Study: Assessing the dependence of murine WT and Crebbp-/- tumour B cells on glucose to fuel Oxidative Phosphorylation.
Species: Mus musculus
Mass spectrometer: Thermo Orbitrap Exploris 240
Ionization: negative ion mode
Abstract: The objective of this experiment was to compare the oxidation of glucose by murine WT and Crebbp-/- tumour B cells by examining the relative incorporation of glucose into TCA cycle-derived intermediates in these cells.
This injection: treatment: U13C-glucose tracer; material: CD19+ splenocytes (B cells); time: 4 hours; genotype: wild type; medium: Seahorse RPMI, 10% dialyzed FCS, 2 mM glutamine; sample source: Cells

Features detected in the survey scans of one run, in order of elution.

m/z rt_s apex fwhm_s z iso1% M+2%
293.920 909 2.1e5 10 - - -
83.725 909 2.0e5 12 - - -
825.060 909 2.0e5 18 3 77 -
335.398 909 1.9e5 13 - - -
454.352 909 1.9e5 10 2 68 -
800.771 909 1.8e5 6 - - -
226.929 909 1.8e5 12 - - -
811.736 909 1.7e5 6 - - -
810.071 909 1.5e5 10 - - -
246.898 909 1.5e5 14 - - -
402.883 909 1.3e5 8 - - -
244.963 909 1.1e5 11 - - -
76.198 909 1.1e5 13 - - -
588.835 909 1.1e5 9 - - -
810.404 909 1.0e5 11 - - -
269.958 909 9.7e4 12 - - -
323.905 909 9.7e4 8 - - -
306.922 909 9.5e4 18 - - -
70.311 909 9.3e4 16 - - -
458.826 909 8.3e4 13 - - -
590.815 910 7.0e5 10 - - -
242.948 910 5.7e5 13 - - -
877.707 910 5.7e5 19 - - -
560.316 910 5.3e5 11 2 74 -
73.030 910 5.2e5 313 - - -
162.965 910 4.6e5 10 - - -
568.832 910 3.8e5 11 - - -
822.752 910 3.4e5 6 - - -
91.637 910 3.1e5 11 - - -
789.738 910 3.1e5 13 - - -
526.841 910 3.0e5 7 - - -
864.718 910 2.9e5 11 - - -
769.770 910 2.8e5 8 - - -
537.832 910 2.8e5 10 - - -
683.774 910 2.5e5 9 - - -
758.779 910 2.5e5 7 - - -
579.824 910 2.5e5 11 - - -
100.002 910 2.4e5 15 - - -
747.789 910 2.3e5 8 - - -
752.767 910 2.3e5 15 - - -
661.449 910 2.1e5 13 - - -
852.719 910 2.1e5 8 - - -
136.983 910 2.1e5 15 - - -
823.410 910 2.1e5 10 - - -
82.974 910 2.0e5 11 - - -
705.797 910 2.0e5 8 - - -
790.072 910 1.8e5 16 - - -
830.736 910 1.8e5 16 - - -
610.824 910 1.7e5 6 - - -
73.726 910 1.7e5 10 - - -
374.890 910 1.7e5 7 - - -
767.749 910 1.7e5 18 3 96 -
282.940 910 1.6e5 10 - - -
692.782 910 1.6e5 10 - - -
227.948 910 1.6e5 6 - - -
183.984 910 1.6e5 8 - - -
878.209 910 1.5e5 17 - - -
372.893 910 1.4e5 15 - - -
73.976 910 1.4e5 12 - - -
708.272 910 1.3e5 10 - - -
602.307 910 1.3e5 5 - - -
789.780 910 1.1e5 8 - - -
124.040 910 9.8e4 23 - - -
392.855 910 9.6e4 16 - - -
150.962 910 9.5e4 13 - - -
86.972 910 9.2e4 9 - - -
110.216 910 8.8e4 12 - - -
246.981 910 8.6e4 5 - - -
162.989 910 8.0e4 10 - - -
749.761 911 5.9e5 12 - - -
643.797 911 5.7e5 10 - - -
838.056 911 5.7e5 19 - - -
686.276 911 5.6e5 10 - - -
666.280 911 4.6e5 14 2 78 -
621.815 911 4.4e5 8 - - -
162.956 911 4.3e5 6 - - -
270.929 911 3.3e5 14 - - -
82.975 911 2.9e5 12 - - -
716.788 911 2.5e5 12 - - -
315.402 911 2.3e5 9 - - -
190.955 911 2.1e5 13 - - -
782.076 911 2.0e5 12 - - -
462.868 911 1.8e5 9 - - -
719.430 911 1.8e5 10 - - -
754.750 911 1.5e5 18 - - -
803.403 911 1.3e5 11 - - -
856.227 911 1.3e5 11 - - -
370.873 911 1.1e5 11 - - -
326.930 911 1.1e5 10 - - -
199.000 911 1.1e5 9 - - -
454.876 911 9.3e4 12 - - -
91.971 911 9.0e4 9 - - -
84.991 911 7.4e4 9 - - -
295.405 911 6.6e5 11 - - -
294.899 911 6.5e5 5 - - -
91.022 911 5.9e5 66 - - -
760.751 911 4.4e5 19 - - -
334.885 911 3.6e5 11 - - -
182.989 911 3.4e5 12 - - -
855.725 911 3.3e5 18 - - -
